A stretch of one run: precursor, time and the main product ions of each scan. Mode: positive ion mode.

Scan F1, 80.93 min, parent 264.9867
81.0444 (4), 83.0160 (2), 97.1340 (4), 104.9411 (3), 109.0521 (4), 111.0884 (4), 121.0714 (2), 123.0318 (3), 125.1342 (3), 135.1362 (5), 137.0533 (5), 144.9417 (2), 149.0231 (6), 151.1325 (9), 163.1360 (5), 165.1491 (4), 167.1057 (3), 177.0887 (9), 181.0841 (4), 191.1167 (7), 193.1255 (4), 195.1862 (2), 201.1454 (2), 204.2013 (2), 205.1223 (16), 206.2020 (2), 206.9955 (6), 218.1699 (2), 219.2311 (4), 221.1418 (4), 222.1279 (4), 223.1118 (6), 229.2815 (6), 236.1837 (2), 247.1718 (100), 248.1568 (7)

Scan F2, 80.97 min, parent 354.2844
101.0663 (1), 103.0036 (100), 165.1906 (1), 175.0367 (61), 181.1259 (3), 182.0587 (1), 222.1600 (2), 227.1172 (1), 251.9843 (1), 255.2816 (1), 258.2706 (1), 266.1543 (2), 267.2060 (4), 269.0180 (2), 270.2151 (1), 273.2152 (2), 277.3325 (1), 280.2557 (2), 294.1769 (8), 295.1532 (4), 296.2700 (4), 297.1777 (3), 309.0000 (2), 310.1891 (1), 311.2317 (2), 312.1502 (3), 318.2722 (3), 333.9870 (2), 335.3416 (3), 336.2779 (23), 337.2654 (38)

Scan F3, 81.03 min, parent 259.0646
88.9048 (3), 97.0342 (2), 104.0534 (3), 110.0058 (3), 113.0414 (4), 140.0753 (4), 146.0746 (2), 156.9903 (30), 159.0341 (9), 161.0689 (9), 166.9906 (2), 171.0423 (2), 173.0427 (4), 173.9863 (10), 176.0023 (5), 176.9713 (21), 179.0447 (2), 180.1260 (2), 185.2342 (5), 187.1664 (2), 198.1320 (9), 199.1389 (33), 200.1434 (7), 201.1001 (14), 202.1580 (2), 203.1254 (2), 205.2385 (3), 213.1643 (7), 214.1541 (10), 215.0574 (6), 217.0627 (100), 223.1668 (2), 231.0633 (6), 240.2879 (21), 241.1595 (79), 242.1583 (20)

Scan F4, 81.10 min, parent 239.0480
95.0368 (1), 99.0851 (1), 109.0376 (1), 123.0941 (2), 124.0527 (2), 125.0710 (1), 133.0097 (8), 136.0215 (1), 137.0628 (2), 138.1053 (5), 139.1112 (1), 143.0563 (1), 147.0915 (1), 151.1310 (4), 164.1719 (2), 165.1388 (2), 178.1300 (3), 178.9942 (100), 180.0722 (2), 181.0743 (8), 182.0999 (10), 193.0859 (6), 195.0044 (42), 196.0350 (79), 197.0135 (48), 197.8527 (1), 203.1486 (3), 210.2543 (1), 211.1741 (3), 220.2172 (4), 221.1584 (44), 222.2132 (8)

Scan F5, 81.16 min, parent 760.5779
184.0061 (100), 281.0941 (3), 445.1133 (2), 477.3441 (2), 496.7189 (2), 504.5330 (5), 505.3553 (2), 524.7509 (7), 547.3947 (2), 596.3411 (3), 616.6291 (2), 619.6822 (2), 644.2109 (2), 654.9976 (2), 667.8102 (2), 670.6926 (2), 672.5879 (2), 675.4121 (8), 676.3992 (3), 678.5042 (2), 684.6402 (2), 686.6841 (3), 699.8653 (2), 700.5988 (11), 701.4929 (8), 702.4761 (5), 703.1932 (4), 715.9150 (2), 716.7136 (3), 717.6551 (2), 718.7255 (2), 724.7624 (3), 725.7880 (2), 731.3752 (3), 742.7130 (26), 743.6567 (10)

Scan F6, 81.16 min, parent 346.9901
94.1329 (17), 104.9923 (100), 259.1656 (21), 286.9804 (41), 305.2832 (20), 319.2992 (25), 329.0706 (17), 329.1789 (24)

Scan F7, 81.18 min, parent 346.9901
81.0157 (7), 109.0818 (8), 122.9720 (8), 151.1502 (7), 162.8997 (7), 187.0997 (14), 193.2095 (9), 205.1131 (11), 208.1497 (6), 219.1823 (9), 227.9843 (9), 233.2359 (7), 235.2574 (9), 237.2077 (6), 243.2213 (9), 247.2144 (6), 249.1447 (8), 259.2112 (10), 262.0277 (8), 265.0077 (11), 271.0240 (10), 277.2509 (28), 279.3487 (10), 284.1885 (13), 285.2263 (14), 287.1564 (55), 288.2563 (17), 289.1382 (44), 291.3387 (19), 305.1685 (26), 306.0887 (6), 311.2909 (25), 312.2378 (7), 319.3951 (21), 329.3848 (100), 330.3040 (25)

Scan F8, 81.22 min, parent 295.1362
97.0261 (3), 99.0262 (4), 111.0568 (3), 123.0590 (7), 135.1422 (3), 137.1166 (7), 139.0284 (5), 149.1134 (3), 167.2183 (3), 177.0515 (6), 179.0279 (17), 181.2031 (7), 183.0554 (3), 193.1329 (9), 197.1158 (4), 199.1555 (5), 207.1422 (6), 209.1692 (3), 217.1516 (4), 221.1458 (11), 231.2164 (2), 234.1165 (3), 235.1188 (35), 236.0594 (3), 237.1278 (31), 249.2932 (6), 251.2033 (3), 252.0447 (6), 253.1230 (10), 254.1614 (2), 259.2535 (6), 265.2225 (3), 266.2703 (5), 267.2174 (6), 277.1723 (100), 278.2475 (13)

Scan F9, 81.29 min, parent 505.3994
237.1853 (4), 269.2474 (5), 305.2103 (3), 309.3331 (6), 319.3532 (4), 341.2995 (5), 343.3038 (4), 348.1868 (8), 359.3151 (3), 373.3947 (7), 389.3392 (4), 391.3786 (9), 411.1847 (5), 417.3217 (3), 419.9242 (9), 421.2991 (8), 423.0871 (22), 424.0858 (7), 431.3821 (4), 433.3866 (6), 437.5076 (4), 441.6739 (4), 443.2005 (4), 444.9425 (12), 447.4141 (22), 459.5097 (4), 461.4038 (10), 462.5557 (5), 463.4919 (6), 468.7604 (4), 469.5144 (15), 470.5173 (5), 475.4542 (4), 487.4932 (100), 488.5555 (28), 497.1369 (59)

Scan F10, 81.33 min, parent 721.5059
184.0534 (15), 331.1436 (12), 437.4352 (15), 465.4776 (11), 469.5142 (15), 485.5465 (20), 493.3800 (11), 521.6935 (10), 539.4778 (12), 559.5759 (18), 563.7161 (10), 575.7043 (11), 584.8231 (11), 591.4893 (13), 594.2961 (15), 608.5083 (9), 618.2969 (13), 632.7492 (10), 633.6686 (9), 636.2978 (24), 637.3123 (21), 639.2773 (23), 640.5568 (11), 645.7657 (14), 659.7267 (12), 661.0693 (33), 661.7515 (66), 662.5804 (25), 663.5753 (48), 664.6135 (11), 677.8442 (12), 685.6370 (29), 702.6990 (15), 703.6369 (100), 704.5839 (50), 705.5005 (10)

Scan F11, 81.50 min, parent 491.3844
179.0521 (4), 239.2405 (3), 261.3282 (3), 267.1783 (3), 269.1595 (3), 270.3021 (8), 291.2863 (3), 296.3266 (3), 329.2901 (6), 345.3669 (3), 367.2353 (4), 377.3808 (3), 385.1962 (5), 403.4292 (4), 404.9663 (3), 406.2117 (7), 407.0901 (5), 409.1129 (18), 410.1469 (6), 415.2843 (5), 425.5118 (3), 428.2733 (3), 429.4359 (3), 431.2802 (36), 432.3235 (9), 433.3122 (21), 445.5425 (9), 447.5179 (2), 449.3262 (5), 450.2262 (6), 455.4211 (6), 463.3536 (3), 473.4778 (100), 474.4713 (12), 481.9800 (4), 482.9727 (8)

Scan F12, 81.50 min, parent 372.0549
104.9922 (2), 120.9821 (6), 138.9928 (12), 148.9886 (3), 162.0087 (3), 187.8747 (2), 212.9062 (2), 228.9015 (100), 257.9402 (2), 274.9684 (4), 283.2631 (1), 284.9659 (1), 297.9847 (1), 298.9803 (2), 315.0112 (29)

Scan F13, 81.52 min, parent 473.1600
103.0748 (7), 104.9922 (8), 116.9682 (11), 195.0361 (94), 237.0827 (47), 253.1402 (5), 281.7316 (4), 288.9573 (3), 296.9397 (11), 305.0941 (9), 327.3012 (4), 331.1752 (5), 361.1568 (55), 363.1704 (4), 405.0901 (4), 415.5014 (4), 417.2195 (100)

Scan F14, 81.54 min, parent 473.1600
193.1314 (2), 195.0844 (7), 207.1719 (2), 236.0814 (2), 237.0887 (100), 259.1609 (2), 269.1573 (2), 289.1039 (2), 291.1276 (2), 313.3515 (2), 315.1882 (3), 343.3965 (2), 357.2698 (2), 369.4499 (2), 371.2770 (2), 375.4226 (2), 385.4741 (3), 388.1379 (8), 389.1010 (3), 391.2076 (8), 399.4243 (5), 411.4893 (3), 412.4870 (6), 413.2365 (13), 414.2449 (2), 415.2145 (14), 416.2086 (3), 417.2917 (67), 427.3139 (2), 429.3116 (5), 431.4058 (4), 437.5045 (5), 454.4788 (7), 455.4392 (36), 456.4120 (5), 464.6841 (4)

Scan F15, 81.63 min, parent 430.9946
98.9840 (100), 104.9922 (76), 123.1159 (3), 197.0758 (4), 208.9533 (47), 210.9502 (24), 311.2947 (35), 320.9234 (9), 342.0221 (7), 343.0160 (8), 350.3394 (3), 366.8695 (4), 375.7842 (3), 416.4640 (3)

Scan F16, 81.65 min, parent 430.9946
104.8727 (18), 190.9895 (6), 208.9355 (12), 210.9001 (10), 237.0288 (32), 246.9420 (9), 259.1405 (8), 298.2185 (8), 311.2582 (62), 312.3278 (15), 313.1218 (11), 318.9132 (70), 320.9038 (100), 321.8777 (6), 325.1909 (10), 327.0417 (7), 341.1783 (6), 343.0854 (16), 346.0816 (25), 349.0597 (52), 357.3068 (6), 361.1255 (10), 371.1646 (66), 372.2147 (9), 373.0781 (40), 373.9664 (8), 385.1920 (6), 386.2177 (7), 387.2745 (6), 388.2652 (7), 389.1241 (13), 395.0856 (25), 403.9270 (8), 412.3468 (42), 413.3236 (93), 414.1712 (11)

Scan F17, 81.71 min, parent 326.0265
98.9840 (13), 123.1178 (1), 133.0864 (3), 137.0572 (2), 141.9965 (2), 153.0702 (3), 162.9974 (2), 163.0346 (2), 165.9951 (1), 174.9919 (3), 183.0231 (3), 197.0789 (2), 207.9760 (2), 223.9950 (30), 224.9793 (59), 229.1006 (2), 233.0363 (6), 249.9745 (17), 251.0465 (2), 253.1409 (2), 264.0036 (1), 266.0058 (12), 266.9866 (100), 267.0105 (28), 267.9929 (8)

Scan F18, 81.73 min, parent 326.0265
81.0355 (2), 89.0012 (2), 123.0074 (3), 133.1113 (5), 137.0410 (6), 139.0912 (2), 163.0810 (3), 175.0241 (4), 177.1054 (4), 182.9658 (5), 195.1153 (4), 197.0446 (12), 221.2002 (4), 227.0749 (4), 239.2997 (3), 240.2646 (2), 243.1114 (2), 245.0917 (7), 245.9459 (2), 249.2117 (2), 251.0578 (25), 253.1676 (7), 255.0768 (2), 264.2393 (2), 265.2224 (2), 266.9774 (100), 268.2011 (5), 269.1437 (8), 281.2904 (4), 283.0100 (2), 284.2192 (2), 285.1734 (8), 291.3061 (3), 308.3198 (9), 309.2687 (29), 310.2337 (8)

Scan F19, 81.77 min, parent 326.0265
123.0852 (3), 136.8329 (2), 165.0256 (2), 179.0470 (2), 181.0402 (2), 183.1292 (2), 191.2055 (2), 193.0809 (3), 194.1834 (4), 197.1933 (2), 208.1108 (2), 233.2427 (2), 237.1374 (6), 241.0357 (4), 244.1413 (3), 248.1416 (2), 251.2078 (2), 252.2327 (4), 253.1538 (2), 263.2359 (3), 265.0472 (13), 265.9418 (100), 267.0573 (28), 268.0999 (7), 269.1812 (2), 279.1442 (3), 281.1208 (3), 282.3138 (3), 283.2758 (4), 284.2419 (4), 289.3326 (3), 290.1870 (5), 291.9413 (2), 307.2714 (22), 308.2218 (29), 309.2486 (18)

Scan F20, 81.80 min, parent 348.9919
95.0853 (50), 104.9918 (82), 109.1010 (71), 143.0167 (33), 183.1808 (26), 184.9851 (100), 205.9585 (42), 220.9798 (31), 288.9849 (94), 311.7915 (32), 331.2118 (33), 346.7681 (34)

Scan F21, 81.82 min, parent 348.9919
80.9702 (4), 104.9498 (3), 110.9916 (3), 123.0421 (3), 183.0615 (3), 186.9658 (5), 193.2177 (5), 194.9892 (16), 203.2574 (6), 205.0380 (5), 219.1459 (3), 233.0986 (5), 245.1196 (3), 247.0266 (4), 249.2395 (5), 251.0454 (4), 253.1370 (3), 261.2917 (7), 263.1030 (3), 265.2012 (6), 266.8901 (28), 279.3017 (3), 289.2319 (30), 290.1243 (7), 291.1445 (23), 293.1657 (5), 303.2523 (10), 304.9509 (5), 306.1310 (5), 307.1946 (11), 313.3042 (10), 317.1466 (5), 330.3017 (12), 331.2333 (100), 332.0891 (5), 333.2567 (4)

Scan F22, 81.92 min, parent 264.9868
95.0852 (1), 97.1012 (1), 109.1011 (1), 135.1169 (1), 207.0030 (1), 221.9928 (8), 222.9770 (100), 223.9784 (31), 224.9792 (5), 241.9874 (1), 247.2427 (4), 247.9725 (3), 264.9871 (80)

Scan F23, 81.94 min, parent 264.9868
81.0648 (4), 85.0750 (4), 95.1181 (4), 97.1102 (4), 105.0822 (2), 109.0944 (6), 111.1328 (3), 113.0272 (2), 120.9879 (3), 123.1392 (3), 125.0819 (2), 127.1057 (2), 135.1007 (11), 137.1519 (6), 149.1613 (8), 151.1400 (5), 163.1442 (5), 165.2018 (7), 167.1942 (2), 177.1688 (6), 181.1481 (3), 191.1542 (6), 193.1091 (2), 204.1164 (3), 205.1045 (13), 206.1902 (4), 207.1507 (8), 208.2127 (2), 209.1695 (3), 219.1915 (5), 222.1855 (2), 223.2289 (6), 229.2243 (4), 246.2719 (8), 247.2245 (100), 248.1675 (8)

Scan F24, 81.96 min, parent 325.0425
137.1490 (4), 139.1270 (4), 150.9877 (4), 163.1420 (3), 165.1550 (3), 177.0631 (3), 180.0832 (3), 180.9938 (15), 183.1992 (5), 193.0497 (9), 199.2225 (4), 207.1252 (4), 209.1483 (3), 211.1091 (4), 223.0637 (4), 233.2093 (3), 237.1363 (9), 243.0944 (9), 251.1021 (10), 252.0590 (3), 263.2115 (8), 264.2314 (5), 265.0263 (100), 266.0456 (34), 267.1130 (16), 268.2379 (3), 278.3476 (3), 279.2317 (8), 280.2042 (3), 281.1794 (3), 283.2112 (11), 289.2489 (12), 297.1239 (4), 306.1794 (22), 307.2737 (73), 308.1792 (10)

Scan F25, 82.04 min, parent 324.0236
87.0825 (4), 111.1122 (5), 137.0557 (4), 149.1168 (4), 151.1449 (4), 164.1738 (4), 178.0792 (6), 179.0511 (18), 180.0864 (19), 181.1001 (6), 184.2072 (7), 194.1382 (6), 195.1798 (4), 208.1313 (4), 209.0815 (4), 218.1415 (4), 236.2102 (6), 238.2477 (4), 239.1039 (15), 240.2446 (4), 246.1695 (4), 248.3121 (5), 251.2500 (4), 254.1870 (4), 263.2868 (24), 264.0546 (84), 265.0691 (82), 266.1031 (12), 267.1371 (4), 268.0883 (5), 279.2827 (6), 280.2955 (5), 289.3283 (4), 305.2557 (62), 306.2450 (100), 307.2246 (27)

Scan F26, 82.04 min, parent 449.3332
104.9915 (27), 109.1012 (27), 133.0820 (24), 136.1075 (25), 138.0014 (38), 149.0237 (49), 159.0839 (27), 179.0267 (100), 188.0467 (24), 193.1528 (30), 235.1180 (24), 246.9503 (22), 266.9893 (43), 413.3734 (24), 431.4103 (43), 444.8391 (25), 447.0569 (26)

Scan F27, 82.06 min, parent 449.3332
85.0607 (10), 100.0849 (5), 141.0807 (22), 142.0948 (14), 143.1183 (4), 179.1090 (6), 263.1297 (6), 267.1938 (3), 289.1425 (12), 290.2030 (20), 291.2863 (21), 305.2627 (4), 307.2632 (3), 308.2529 (11), 309.2551 (12), 333.3174 (6), 335.2531 (3), 361.3980 (13), 364.0203 (7), 365.1082 (8), 367.1476 (11), 377.1405 (3), 387.4293 (8), 389.0982 (29), 390.1130 (6), 391.2883 (25), 393.2307 (3), 403.4666 (6), 405.3829 (8), 406.2938 (4), 407.3984 (3), 413.3082 (9), 421.3228 (3), 431.3551 (100), 432.4088 (13), 433.2854 (6)

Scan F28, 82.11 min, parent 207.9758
69.9910 (4), 95.0522 (16), 105.0036 (3), 107.0996 (11), 110.0401 (8), 111.0028 (7), 120.0877 (5), 123.1165 (12), 125.0772 (17), 133.0886 (16), 135.0816 (3), 136.0749 (21), 137.1755 (13), 138.1097 (39), 147.1067 (14), 148.0220 (15), 149.1186 (22), 150.0888 (15), 161.1555 (6), 166.1251 (42), 166.9964 (48), 171.1059 (13), 176.0489 (15), 178.1768 (7), 180.2232 (100), 189.1153 (32), 190.1405 (52), 191.1189 (89), 192.0273 (11)

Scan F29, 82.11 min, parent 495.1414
217.0191 (1), 259.0651 (100), 327.0754 (2), 383.1410 (12), 439.2035 (47)

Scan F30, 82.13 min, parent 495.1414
239.0631 (2), 251.1448 (1), 253.1139 (2), 257.3191 (1), 259.0073 (100), 295.1146 (2), 307.2517 (1), 309.2112 (2), 311.0781 (1), 323.1855 (1), 383.2590 (4), 389.3278 (2), 392.3649 (2), 393.3084 (2), 407.3274 (3), 410.1263 (5), 411.1441 (2), 413.1055 (7), 417.2389 (2), 421.3078 (4), 432.3533 (2), 433.2921 (2), 434.4825 (4), 435.3442 (10), 436.4483 (5), 437.3138 (5), 438.4573 (3), 439.2153 (95), 439.8664 (5), 449.4242 (2), 453.1051 (2), 458.4034 (1), 459.4620 (4), 476.4243 (10), 477.4545 (24), 478.4274 (5)

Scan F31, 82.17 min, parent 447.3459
83.0693 (2), 85.0318 (26), 99.0061 (20), 141.0361 (85), 148.9099 (8), 166.9913 (2), 287.2420 (2), 289.0635 (100), 307.1417 (36), 387.1253 (2), 389.1680 (2), 405.3070 (1), 429.2108 (8), 430.2351 (2), 431.0410 (3)

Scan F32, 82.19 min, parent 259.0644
90.0529 (7), 107.0505 (5), 112.0275 (3), 113.1064 (3), 115.0166 (5), 128.9805 (3), 132.8997 (3), 135.0497 (3), 147.0860 (4), 149.1794 (14), 151.0073 (7), 156.8684 (52), 159.0499 (5), 163.1870 (4), 171.0432 (12), 172.0780 (3), 173.9288 (20), 175.0594 (3), 177.0801 (19), 179.1609 (3), 181.1140 (6), 187.0901 (7), 197.2475 (15), 199.1847 (25), 199.9473 (6), 201.1075 (12), 203.1279 (7), 213.2096 (9), 215.0179 (9), 216.1932 (14), 217.0534 (100), 223.1942 (8), 231.1232 (22), 241.1998 (89), 242.1941 (12), 243.2876 (4)

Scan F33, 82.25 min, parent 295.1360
109.0841 (2), 123.0026 (7), 137.0456 (5), 139.1284 (2), 141.0244 (2), 149.1160 (2), 157.0323 (2), 171.2125 (2), 177.1758 (4), 179.0256 (11), 181.1039 (4), 193.1482 (4), 203.1914 (2), 207.0977 (11), 209.1016 (3), 211.2124 (2), 217.0663 (4), 221.1140 (7), 223.1862 (2), 225.2337 (2), 233.0638 (3), 234.1855 (3), 235.2045 (24), 236.0999 (5), 237.1620 (26), 238.2826 (2), 239.1037 (3), 249.1978 (10), 251.1085 (2), 252.2529 (3), 253.2012 (10), 259.2966 (9), 260.2848 (2), 267.2375 (4), 277.1728 (100), 278.2596 (19)

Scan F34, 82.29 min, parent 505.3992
179.1717 (4), 221.1280 (5), 250.2790 (3), 295.2049 (4), 311.2126 (3), 335.1901 (4), 343.2635 (4), 347.3685 (5), 363.0213 (4), 367.2024 (5), 379.4490 (5), 386.9802 (5), 389.3850 (5), 393.2755 (4), 398.9235 (4), 403.2750 (5), 405.4481 (5), 411.4240 (3), 417.4400 (11), 420.0445 (8), 421.1479 (9), 423.1679 (12), 429.3361 (4), 431.2791 (4), 445.2415 (33), 446.3703 (6), 447.3627 (21), 448.3509 (4), 461.4197 (10), 462.3253 (5), 463.2733 (4), 487.4283 (100), 488.4525 (30), 489.3853 (4), 496.8481 (19), 497.7357 (3)

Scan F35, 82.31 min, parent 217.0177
100.9230 (3), 110.1094 (1), 110.9848 (3), 114.1561 (5), 115.1409 (4), 118.8908 (2), 123.0199 (1), 126.9986 (1), 128.9916 (4), 131.0413 (2), 133.0203 (1), 139.0585 (3), 145.0841 (2), 147.1025 (2), 148.1038 (2), 155.1227 (29), 157.1060 (100), 157.9786 (7), 159.0892 (3), 161.1326 (5), 161.9241 (2), 173.0332 (49), 174.0033 (7), 175.0430 (5), 175.9543 (13), 180.0337 (1), 199.1617 (42), 200.0905 (4)

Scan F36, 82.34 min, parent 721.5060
184.1012 (20), 283.3472 (8), 397.3876 (15), 403.2335 (7), 406.3422 (7), 484.9763 (14), 487.3622 (7), 489.4962 (10), 494.5019 (7), 535.5773 (9), 575.5333 (10), 576.9454 (8), 579.2724 (8), 580.3229 (10), 591.5534 (6), 597.6819 (8), 611.2233 (10), 616.0278 (11), 636.3991 (33), 637.4739 (18), 638.6724 (8), 639.8871 (22), 647.6083 (9), 659.8054 (12), 660.9465 (12), 661.6342 (54), 662.5684 (16), 663.5433 (33), 664.3848 (14), 677.5127 (10), 678.7141 (7), 685.6172 (20), 686.6836 (11), 703.5794 (100), 704.7103 (46), 705.6970 (8)

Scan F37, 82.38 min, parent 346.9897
121.0857 (6), 123.0425 (5), 127.0814 (4), 134.0909 (3), 141.1074 (3), 161.1358 (4), 185.0088 (4), 187.0559 (8), 191.1413 (4), 203.2074 (10), 205.1805 (7), 206.8600 (5), 221.2520 (6), 231.1730 (5), 235.1626 (10), 241.0975 (5), 259.1841 (8), 261.0283 (8), 262.1065 (9), 265.0242 (9), 273.1353 (16), 283.1808 (4), 287.2154 (27), 288.1115 (3), 289.1594 (12), 291.1757 (5), 301.2664 (11), 301.9981 (7), 304.2186 (4), 305.0438 (9), 311.3542 (8), 315.2307 (4), 319.1946 (7), 329.2537 (100), 330.2739 (17), 331.2894 (5)

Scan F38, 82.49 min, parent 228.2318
58.0458 (5), 85.9389 (3), 88.0939 (6), 101.0285 (2), 111.1274 (2), 113.1168 (4), 116.0652 (4), 121.0932 (2), 123.0591 (5), 128.0843 (69), 140.1214 (5), 144.8985 (2), 146.9474 (4), 150.1456 (3), 154.1777 (4), 155.0464 (2), 156.0177 (4), 165.1389 (4), 167.1423 (3), 168.1110 (59), 169.0999 (11), 170.0813 (46), 170.8499 (10), 172.0790 (3), 182.1995 (7), 183.0607 (2), 185.1747 (5), 186.1036 (31), 187.1361 (10), 187.9189 (5), 192.1196 (5), 193.2364 (15), 194.1714 (2), 200.1599 (6), 210.1876 (100), 211.1824 (50)

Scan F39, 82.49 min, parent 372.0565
104.9922 (4), 120.9819 (2), 138.9927 (2), 162.0086 (2), 187.8753 (2), 195.0372 (1), 228.9018 (100), 297.9836 (2), 298.9807 (2), 314.0040 (4), 315.0116 (31)

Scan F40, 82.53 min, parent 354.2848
102.9916 (100), 163.1931 (1), 174.1744 (3), 175.0837 (55), 183.0148 (1), 193.1383 (2), 211.1382 (1), 223.1589 (3), 224.1091 (1), 240.2442 (2), 252.1929 (1), 253.1412 (2), 254.0768 (2), 262.2475 (1), 265.1703 (2), 266.2138 (1), 267.1390 (2), 269.0304 (4), 270.0012 (2), 272.0196 (1), 273.0777 (2), 294.1951 (7), 295.1300 (5), 296.0971 (2), 297.1585 (1), 308.3235 (2), 312.2461 (4), 319.3728 (1), 326.1834 (2), 336.2772 (27), 337.2777 (34)

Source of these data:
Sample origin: Homo sapiens
Mass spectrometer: LTQ Orbitrap Velos
Run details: treatment: MERS-CoV expressing RFP infection; material: Calu-3 2B4 cells; method: lipidomics, positive mode; time: 24 hours
Data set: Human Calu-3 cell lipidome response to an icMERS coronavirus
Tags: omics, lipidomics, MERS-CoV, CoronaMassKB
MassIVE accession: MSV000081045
